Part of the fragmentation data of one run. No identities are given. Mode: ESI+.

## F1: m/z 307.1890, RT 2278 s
85.0924 19
99.0633 9
141.0887 24
148.9313 100
166.9668 44
289.0554 23

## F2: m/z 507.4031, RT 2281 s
139.0045 4
155.1175 12
156.1447 9
195.0321 4
224.9714 8
235.0609 4
237.1620 3
253.0450 6
263.1965 5
289.2040 4
290.3043 4
395.2899 6
414.4906 4
419.4355 5
422.0230 3
433.3653 5
444.3755 4
445.3966 6
447.4061 18
448.3413 25
449.2706 5
450.3760 5
461.3144 19
462.3151 83
464.5538 4
471.4789 18
477.3864 4
488.5191 8
489.4866 100
490.4973 13
495.3973 4

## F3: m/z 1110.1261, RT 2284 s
243.0847 27
397.2966 29
409.3631 42
442.8265 41
497.4546 39
552.4197 32
571.3158 25
579.4658 26
619.7615 29
687.7778 49
715.0810 33
728.6895 35
793.4840 31
811.3140 31
855.5673 36
888.8143 39
903.9390 38
920.6876 29
938.9141 43
969.7102 38
987.7743 39
993.5006 27
997.9388 41
1020.4071 30
1023.8605 48
1025.6658 76
1035.9625 47
1048.5033 37
1049.7164 33
1051.4928 54
1052.1956 37
1066.6827 46
1079.3544 34
1092.2301 100
1092.9150 41
1093.6996 65

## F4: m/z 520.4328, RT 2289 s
181.1545 4
198.0634 5
200.0370 4
221.2060 4
242.1821 5
287.2267 5
307.3288 6
311.2351 5
332.3536 4
355.3625 4
361.3662 6
363.3166 5
379.3921 5
393.3416 8
403.3290 5
406.4299 5
413.1956 6
420.2344 4
422.2094 6
428.4784 5
443.3911 5
447.4062 21
457.3295 12
460.5296 11
461.5644 7
462.4599 5
475.3314 100
476.7029 4
477.3953 5
478.5309 5
479.2009 5
485.2557 8
502.4113 46
503.4899 49
504.1136 19
505.2289 4

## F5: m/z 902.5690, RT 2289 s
184.1025 8
287.0104 96
309.0412 6
455.3971 55
456.3708 66
469.3759 70
470.4000 100
478.1833 9
551.3988 7
553.7233 6
590.2657 6
591.4304 15
599.5543 9
603.6061 19
623.5326 7
634.2026 8
639.5524 10
642.7085 23
647.4144 7
648.3042 9
717.7297 15
730.8573 8
756.6340 12
766.5898 30
791.5127 19
803.9659 6
804.6571 12
815.5353 41
816.6031 23
817.6331 30
842.6901 15
844.5182 13
866.6385 10
870.6183 8
884.7020 41
885.5361 13

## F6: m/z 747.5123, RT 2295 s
124.9990 3
184.0723 100
185.0759 11
463.2158 4

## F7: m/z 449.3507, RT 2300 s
86.1140 15
100.0838 15
141.0791 94
142.0371 61
143.0922 16
149.9869 3
289.0630 29
290.1215 100
291.0993 95
307.2235 8
308.1862 36
309.1689 45
313.2885 6
404.3526 3
431.3358 11

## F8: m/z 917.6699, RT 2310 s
469.3633 58
470.3444 100
471.3104 59
471.9419 3

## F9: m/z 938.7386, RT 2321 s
341.3344 9
358.1176 14
385.1613 14
489.3750 9
560.3654 9
599.6360 8
667.4388 11
675.5797 19
676.6881 11
688.7059 15
701.4341 8
710.6243 9
747.6925 10
753.4984 14
765.7013 10
766.6798 9
773.5312 10
777.3857 9
791.5914 26
792.5582 100
793.5851 50
818.5302 12
822.8730 11
826.5256 12
839.8600 14
850.3569 9
851.6810 23
852.5353 11
853.5209 22
856.4991 20
865.6307 10
878.6382 33
880.9100 8
894.6039 12
906.9482 9
920.7007 58

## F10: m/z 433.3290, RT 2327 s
85.1129 24
127.0494 45
141.0328 54
148.9426 31
275.0409 100
289.0400 86
293.1271 23
307.1340 17
320.8428 22
322.8695 18
415.2979 7

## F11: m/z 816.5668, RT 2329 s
95.0853 5
119.0852 5
124.9993 4
133.1008 3
184.0725 100
185.0761 8
198.9734 72
203.1786 5
216.9841 5
239.2357 3
313.2725 39
349.2103 3
361.2733 3
537.2572 3
599.5010 35

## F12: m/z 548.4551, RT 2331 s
95.0849 5
97.0638 3
100.1117 100
101.1150 33
106.8463 4
128.9050 4
255.8363 4
348.2881 6
358.2073 3
439.4235 4
461.2632 11
484.0671 4
530.5112 4

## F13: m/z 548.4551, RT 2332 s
123.1159 8
125.1341 9
135.0105 7
195.0534 6
219.2472 9
237.2021 19
239.1830 16
249.0677 7
270.2235 20
290.2175 6
348.3349 29
363.3712 16
397.4418 6
406.1144 7
417.2526 8
443.3799 15
447.4503 13
448.2886 33
449.3850 100
453.1304 6
460.0911 9
461.2817 19
473.3156 5
474.4345 6
485.3016 12
487.2708 5
488.3255 13
489.7299 7
490.4728 10
503.3552 32
504.5333 10
513.3635 7
529.5790 11
530.4514 79
531.4057 33
539.7791 10

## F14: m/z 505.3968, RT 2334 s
99.0839 7
119.1609 11
147.0231 7
165.1830 6
193.1853 16
200.2129 11
235.0948 6
265.2703 5
282.0300 18
283.0916 15
301.2035 7
311.9924 9
323.2089 5
330.4026 8
355.1812 11
357.1277 8
381.4332 7
413.4875 4
417.4666 7
430.4393 13
431.4480 6
445.2581 28
447.7445 13
456.5295 23
460.2550 85
469.4645 16
486.5944 15
487.6836 100

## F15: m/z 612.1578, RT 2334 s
149.0440 25
151.0411 5
167.0536 6
221.0832 35
222.0847 4
223.0664 14
225.0417 6
239.0933 15
240.0925 4
241.0892 4
281.0499 21
282.0506 5
283.0478 7
285.0088 28
286.0096 12
287.0052 20
299.0601 32
300.0632 4
301.0562 13
308.0975 3
344.9694 3
355.0684 78
356.0688 37
357.0663 100
402.9827 11
417.0336 14
420.9901 9

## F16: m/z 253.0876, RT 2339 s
59.0878 35
97.1123 6
123.1147 3
141.0971 4
147.1398 3
169.1080 7
175.2143 4
177.1783 3
179.2119 4
181.2306 4
193.1220 12
195.1266 65
197.1084 7
207.2216 9
211.0465 87
217.1557 14
235.2263 100
236.2164 6

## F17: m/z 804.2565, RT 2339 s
95.0851 3
149.0447 5
184.0724 100
185.0757 4
281.0511 4
284.9655 5
285.0074 5
299.0610 8
341.0163 7
355.0685 21
359.0276 9
387.2811 3
619.5225 11

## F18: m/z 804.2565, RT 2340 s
184.1092 7
207.0752 4
223.0995 6
266.9804 6
281.0356 51
297.0496 18
341.0257 18
355.0936 45
371.0965 63
385.3875 4
386.3659 6
389.0192 9
418.2929 6
419.3869 6
429.0869 68
445.1461 53
503.1207 100
503.7668 5
519.1265 23
523.3271 10
524.3102 6
605.6849 4
619.6198 32
725.1849 4
739.9611 5
741.1262 58
745.6621 3
785.6101 14
786.6252 11

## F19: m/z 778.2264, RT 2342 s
184.0022 8
281.0512 17
282.0151 7
283.0447 7
297.0425 5
299.0669 4
355.1372 8
356.1307 7
357.1384 8
371.0684 15
372.0880 13
373.0948 14
390.1296 5
391.2363 3
429.0914 9
430.1037 8
431.1361 21
445.1844 10
446.1410 6
447.1713 18
503.0850 22
504.1414 13
505.1404 39
519.1875 4
520.2786 4
521.1790 9
606.5657 5
741.6978 6
742.5437 28
743.1959 100
760.4860 8

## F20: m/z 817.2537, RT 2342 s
98.0595 5
114.9028 5
130.1582 6
176.1184 5
184.0721 100
192.7748 6
195.0004 12
198.9715 12
246.7332 5
463.0007 6
601.4972 7
619.9319 6
641.7007 7
659.2396 6

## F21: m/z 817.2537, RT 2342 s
184.1234 11
184.9185 4
199.0216 4
219.1714 4
536.6356 4
575.5684 3
599.5859 14
600.6011 55
601.6082 68
632.6893 16
633.6603 100
645.6185 8
646.6663 7
731.6644 5
737.6879 3
757.6525 3
759.5527 6
772.3939 4
799.9432 14
800.7943 14

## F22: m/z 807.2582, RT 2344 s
183.9928 50
281.0645 27
282.0326 24
283.0308 30
298.1678 14
355.1283 26
356.0729 24
357.1649 25
358.1508 19
371.0979 36
372.1024 48
373.1094 39
374.0985 16
429.1649 23
430.1165 28
431.2293 36
432.1036 39
446.1109 23
447.1128 38
448.1725 26
503.1480 18
504.0745 37
505.1468 59
506.1167 92
520.2673 12
522.1351 19
621.6360 32
622.6556 15
665.5682 44
666.6262 17
733.5017 21
743.3442 41
744.2283 100
751.5083 44
788.6904 31
789.6411 22

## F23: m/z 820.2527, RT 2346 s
120.9657 8
164.0718 3
184.0723 64
195.0017 100
222.0125 58
478.1230 3
494.4373 3
621.4808 5
625.5174 7
626.5289 3
647.4930 5
648.4961 5
652.8736 3
668.4314 3

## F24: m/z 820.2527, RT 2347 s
184.0676 5
194.9807 10
222.0458 16
575.6119 9
576.5014 6
602.6621 7
621.5441 11
625.6511 11
626.7018 5
634.5826 5
635.7284 6
647.6089 100
648.6025 54
719.4973 9
761.5221 6
802.7023 4

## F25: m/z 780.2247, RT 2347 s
184.1375 12
281.0765 7
282.0886 5
283.0577 9
299.1772 4
356.1560 5
357.1915 9
359.1529 6
372.2070 5
373.2316 17
374.1643 8
375.1116 6
430.1984 6
431.2369 9
432.2474 4
433.0971 13
446.1664 6
447.2683 13
448.3455 5
449.1528 9
504.3288 7
505.1956 27
506.3174 12
507.2164 26
520.6507 4
521.2711 4
522.4421 4
523.2214 6
639.6302 9
721.6278 4
729.3307 5
735.6045 4
744.2645 12
745.2104 100
761.7234 6
762.6464 4

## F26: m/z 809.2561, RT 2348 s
184.0199 30
185.0388 6
281.9613 7
283.0599 8
342.0351 6
356.1659 6
357.0420 11
358.1682 6
372.0764 10
373.0924 13
374.1279 13
375.1538 11
431.0888 9
432.0709 10
433.0890 12
434.0948 8
448.1437 6
450.0070 7
505.2228 18
506.1280 22
507.3680 13
508.1798 12
522.2068 8
546.2578 6
592.5929 7
623.5024 36
624.5057 100
637.6296 13
667.6315 11
734.0612 5
745.0865 8
746.1655 51
749.5007 14
750.6466 9
790.5806 14
791.7158 13

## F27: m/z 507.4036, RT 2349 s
155.1567 12
156.1743 5
195.1365 3
225.0955 5
235.0559 4
253.0671 5
283.0019 6
290.2118 4
303.2292 3
308.2219 5
415.2552 3
443.4193 4
444.3971 5
447.3857 19
448.4147 24
449.5138 7
461.4197 17
462.3550 100
471.4426 10
489.4377 60
490.4839 8

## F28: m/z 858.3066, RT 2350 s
208.0503 4
282.9950 6
283.9022 3
597.6208 6
598.5573 6
601.2148 4
615.6196 9
651.6317 13
652.5392 4
660.6843 4
673.5137 100
760.7235 5
770.6028 12
771.6095 38
798.5630 3
799.6676 5
826.6654 3
839.7062 4
840.6915 13

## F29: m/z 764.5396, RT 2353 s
184.0492 20
185.0036 14
225.0207 10
310.3371 8
342.1478 6
364.3450 14
372.2455 8
379.2962 7
401.3060 11
425.1646 6
431.1177 6
439.2489 6
440.4702 13
463.1155 5
506.3192 12
536.5914 7
551.5051 6
574.3464 6
575.5698 38
578.5149 17
579.6133 100
592.6704 5
594.7954 11
605.3685 9
610.4335 6
623.5773 70
629.6949 10
648.5436 7
665.6858 26
691.4357 5
703.8229 9
705.6721 10
719.4980 10
728.7057 11
746.5238 81
747.2228 5

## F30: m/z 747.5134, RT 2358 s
183.9924 30
185.0728 4
301.1011 4
313.3159 4
337.3715 7
362.3144 16
363.3199 8
364.3074 22
365.3198 12
377.2518 3
384.2984 6
385.3330 4
433.4817 3
434.4226 3
435.3083 4
457.2328 3
463.2350 6
467.3052 3
469.5185 6
491.3635 6
547.2255 4
548.2161 4
574.6487 3
575.5348 100
576.3942 4
606.6804 7
617.4019 5
621.6360 21
631.5796 4
649.5848 22
651.1443 3
687.6091 4
704.7291 5
728.9415 3
729.5609 52
730.5679 15

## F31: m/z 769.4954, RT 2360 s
194.8913 40
575.5493 36
597.5153 100
598.2434 4
615.5231 6

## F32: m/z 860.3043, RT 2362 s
207.9026 8
237.0333 5
565.3920 5
600.5492 10
604.1880 5
652.6522 5
653.6396 8
657.6365 6
673.6548 4
674.7244 23
675.6350 100
737.6162 4
742.5543 3
761.5836 5
762.7001 5
772.4474 20
773.5029 26
774.7758 3
800.6711 3
801.7170 4
802.5625 3
804.6587 4
824.6500 7
841.8982 10
842.6365 16
843.8943 11

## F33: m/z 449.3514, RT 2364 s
99.0575 15
100.1369 9
141.0517 64
142.0791 58
143.1577 11
148.9368 5
149.9963 3
289.1180 40
290.1422 100
291.1156 93
307.2004 4
308.1878 15
309.1525 21

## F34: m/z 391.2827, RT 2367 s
113.0656 31
148.9570 89
166.9337 18
260.9759 21
279.0754 100
373.2314 6

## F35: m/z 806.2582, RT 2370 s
184.0615 12
222.9855 13
266.9619 10
269.1123 8
281.0356 54
282.2897 20
283.0574 23
297.1546 8
298.1062 12
299.2055 7
355.2052 15
356.1389 20
357.0787 33
371.2084 45
372.1542 24
373.0919 31
389.1932 8
391.3205 14
429.1056 31
430.0300 22
431.1222 66
445.2708 28
446.2277 23
447.2095 27
503.2035 45
504.1778 58
505.1172 100
505.7205 11
520.2505 7
521.2244 20
620.4818 7
621.6187 23
707.2893 6
741.3737 11
742.3926 18
743.3466 100

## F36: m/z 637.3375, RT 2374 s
215.0944 4
229.0797 6
285.1961 5
297.0962 14
311.1081 5
337.2589 4
353.1854 21
367.2164 11
375.1189 38
385.2320 4
417.1834 4
431.1969 100
432.1962 5
581.2911 21

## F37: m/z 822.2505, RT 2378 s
184.0415 39
221.9151 95
222.9933 18
340.3481 13
459.2791 15
483.3165 14
496.4547 11
566.1741 9
575.5669 11
576.7645 12
577.5909 14
600.5446 10
619.6106 13
622.4954 58
623.6578 21
626.6349 15
627.5038 11
628.1744 15
636.6256 17
637.6383 46
647.6198 12
648.6169 12
649.5944 100
650.5801 21
681.6359 10
720.6240 44
721.6523 13
759.6151 9
762.5712 48
763.5728 27
779.6232 12
786.6595 18
790.6283 12
803.7175 28
804.6455 100
806.0077 11

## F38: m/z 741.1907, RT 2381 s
264.2715 15
295.0873 13
365.4226 13
406.4222 12
437.3808 17
449.4285 14
456.4367 27
457.4714 22
459.2479 17
483.5753 13
515.2495 13
518.2982 14
536.2110 14
537.3784 16
548.6262 17
549.5772 34
553.5480 18
556.6947 15
569.6199 15
600.7245 100
604.7098 14
609.6539 18
617.6073 27
643.6655 97
659.5370 12
678.5889 20
679.6641 27
681.5828 84
682.6460 86
696.6324 46
697.7269 28
698.6040 12
706.5458 19
722.9098 74
723.6061 78
724.7296 28

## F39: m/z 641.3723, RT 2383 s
194.9419 100
283.2364 3
339.2673 7
341.3434 10
433.2091 8
434.2142 4
435.2577 5
456.4111 4
469.4190 8
521.2723 3
543.5497 6
578.4922 8
581.3794 3
583.3557 5
595.6813 4
596.4704 4
622.5678 8
623.5112 30
624.4721 9

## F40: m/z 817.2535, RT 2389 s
140.9128 4
158.9830 4
184.0723 100
185.0763 12
198.9729 37
202.9800 4
203.0360 5
334.7438 4
397.8822 5
452.9152 4
808.3884 5

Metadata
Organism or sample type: Mus musculus
Instrument: LTQ Orbitrap Velos Pro
This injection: time: 2 days; material: lung; method: lipidomics LC-MS/MS positive mode, LTQ Orbitrap Velos Pro
Project: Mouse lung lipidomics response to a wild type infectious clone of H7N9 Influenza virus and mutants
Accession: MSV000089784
